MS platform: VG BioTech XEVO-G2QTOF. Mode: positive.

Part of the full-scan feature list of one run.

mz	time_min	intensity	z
691.199	2.69	3.7e2	-
726.243	2.69	3.5e2	-
804.129	2.69	4.4e2	-
448.199	2.69	7.3e2	-
724.198	2.69	5.2e2	-
248.133	2.69	3.7e2	-
724.184	2.69	5.0e2	-
141.959	2.69	4.5e2	-
747.151	2.70	6.4e2	-
130.007	2.70	3.7e2	-
711.220	2.71	5.9e2	-
169.975	2.71	4.0e2	-
320.168	2.71	3.8e2	-
804.140	2.72	3.9e2	1
726.226	2.72	5.7e2	-
723.176	2.72	5.0e2	-
356.110	2.72	4.0e2	-
182.982	2.72	3.7e2	-
273.063	2.73	4.8e2	-
447.118	2.73	3.7e2	-
141.958	2.73	4.8e2	-
202.952	2.73	4.0e2	-
266.161	2.73	5.3e2	-
762.097	2.74	3.8e2	-
111.020	2.74	4.6e2	-
289.112	2.74	4.6e2	-
726.210	2.74	6.8e2	-
499.123	2.74	4.6e2	-
808.114	2.75	1.0e3	-
660.165	2.75	1.0e3	-
447.111	2.75	4.7e2	-
207.138	2.75	4.6e2	-
182.985	2.75	4.4e2	-
519.141	2.75	3.6e2	-
803.133	2.75	8.0e2	-
128.951	2.75	4.1e2	-
763.118	2.75	3.5e2	-
169.978	2.75	5.6e2	-
748.158	2.75	3.9e2	-
186.956	2.76	4.2e2	-
448.183	2.76	4.0e2	-
736.159	2.76	6.5e2	2
723.172	2.76	3.9e2	-
705.156	2.76	8.5e2	-
402.577	2.76	8.7e2	-
809.116	2.76	4.0e2	1
803.142	2.77	7.5e2	-
1417.408	2.77	5.0e2	-
727.226	2.77	9.5e2	-
693.189	2.77	4.1e2	-
748.145	2.77	3.5e2	-
130.966	2.77	6.5e2	-
1417.381	2.77	4.7e2	-
723.184	2.77	4.5e2	-
157.050	2.77	3.7e2	-
166.085	2.77	3.6e2	-
711.212	2.77	9.6e2	-
727.202	2.77	5.7e2	-
747.162	2.78	7.3e2	-
111.021	2.78	3.6e2	-
808.115	2.78	9.6e2	-
499.129	2.78	4.5e2	-
718.119	2.78	3.6e2	-
658.153	2.78	5.0e2	-
724.187	2.78	3.6e2	-
351.141	2.78	7.9e2	1
706.171	2.78	3.8e2	-
914.310	2.78	3.7e2	-
382.063	2.79	3.8e2	-
803.134	2.79	8.2e2	-
693.202	2.79	3.4e2	-
209.089	2.79	4.0e2	-
327.121	2.79	3.5e2	-
915.302	2.79	4.0e2	-
721.242	2.79	3.7e2	-
659.162	2.80	4.0e2	-
912.258	2.80	4.9e2	-
911.269	2.80	9.7e2	-
345.131	2.80	4.6e2	-
487.124	2.80	5.1e2	-
144.079	2.80	4.2e2	-
705.177	2.80	7.6e2	-
915.282	2.80	3.8e2	-
759.300	2.80	3.6e2	-
141.959	2.81	3.8e2	-
281.098	2.81	5.3e2	-
661.171	2.81	4.2e2	-
499.125	2.81	4.0e2	-
209.088	2.81	3.5e2	-
159.093	2.81	8.3e2	-
181.084	2.81	5.7e2	-
518.145	2.81	4.5e2	-
158.001	2.81	4.1e2	-
351.137	2.81	3.7e2	-
808.113	2.81	3.6e2	-
443.229	2.81	5.1e2	-
281.102	2.82	6.8e2	-
706.178	2.82	4.5e2	-
565.242	2.82	6.1e2	-
111.018	2.82	4.3e2	-
137.060	2.82	3.6e2	-
169.976	2.82	3.5e2	-
175.062	2.82	3.7e2	-
914.292	2.83	1.0e3	-
413.142	2.83	6.2e2	-
181.086	2.83	5.0e2	-
181.049	2.83	3.7e2	-
154.989	2.83	3.6e2	-
341.084	2.83	8.6e2	-
413.137	2.83	4.0e2	-
747.176	2.83	3.9e2	1
141.956	2.83	3.8e2	-
499.114	2.84	4.2e2	-
727.212	2.84	4.1e2	-
327.109	2.84	4.7e2	1
724.209	2.84	3.6e2	1
454.162	2.84	4.8e2	-
382.060	2.84	3.8e2	2
747.159	2.84	8.6e2	-
658.163	2.84	5.3e2	-
281.107	2.84	3.5e2	-
1415.360	2.85	7.2e2	-
356.109	2.85	5.0e2	-
151.038	2.85	4.2e2	-
658.144	2.85	5.2e2	-
735.655	2.85	5.0e2	-
448.118	2.85	4.1e2	-
727.227	2.85	3.5e2	-
1417.359	2.85	7.7e2	-
712.208	2.85	4.9e2	-
689.174	2.85	5.0e2	-
803.141	2.85	4.1e2	1
130.965	2.85	4.1e2	-
735.146	2.85	5.1e2	-
748.157	2.85	4.4e2	-
1089.751	2.85	4.3e2	-
736.659	2.86	6.6e2	-
712.199	2.86	5.6e2	-
345.127	2.86	4.5e2	-
1419.414	2.86	3.9e2	-
721.171	2.86	3.5e2	-
1416.354	2.86	6.4e2	-
535.146	2.86	5.0e2	-
353.088	2.86	4.6e2	-
327.103	2.86	3.6e2	-
382.063	2.86	6.0e2	-
724.183	2.86	4.7e2	-
182.985	2.86	4.3e2	-
762.111	2.86	4.1e2	-
499.122	2.86	9.2e2	-
1418.416	2.86	8.3e2	-
469.114	2.86	7.6e2	1
803.127	2.86	4.6e2	-
141.958	2.86	4.5e2	-
1415.376	2.86	9.6e2	-
341.064	2.86	6.9e2	1
469.102	2.86	4.9e2	-
712.215	2.86	4.9e2	-
735.156	2.87	3.8e2	-
402.570	2.87	3.6e2	-
1090.246	2.87	4.9e2	2
1413.350	2.87	4.5e2	-
736.156	2.87	8.1e2	1
344.113	2.87	5.0e2	-
518.145	2.87	3.8e2	-
323.124	2.87	3.6e2	-
1419.382	2.87	7.8e2	-
726.222	2.87	9.8e2	-
1416.378	2.87	7.4e2	-
723.178	2.88	5.3e2	-
205.123	2.88	4.6e2	-
658.156	2.88	5.2e2	-
488.126	2.88	5.6e2	-
727.216	2.88	4.8e2	-
1090.264	2.88	4.1e2	-
1416.405	2.88	3.8e2	-
694.197	2.88	4.7e2	-
469.113	2.88	5.4e2	-
689.173	2.88	4.9e2	1
1089.748	2.88	3.9e2	-
513.106	2.89	4.8e2	-
659.152	2.89	4.5e2	-
177.057	2.89	4.2e2	-
595.256	2.89	3.7e2	-
721.181	2.89	3.5e2	-
131.049	2.89	6.4e2	-
726.241	2.89	4.4e2	-
224.127	2.89	3.8e2	-
448.109	2.89	3.5e2	-
712.212	2.89	5.5e2	-
1416.356	2.89	5.3e2	-
142.087	2.89	8.2e2	-
721.160	2.89	5.5e2	-
826.340	2.89	3.6e2	-
266.155	2.90	9.1e2	-
1418.405	2.90	5.5e2	-
694.213	2.90	3.8e2	-
402.571	2.90	4.4e2	1
339.050	2.90	4.0e2	-
595.262	2.90	4.0e2	1
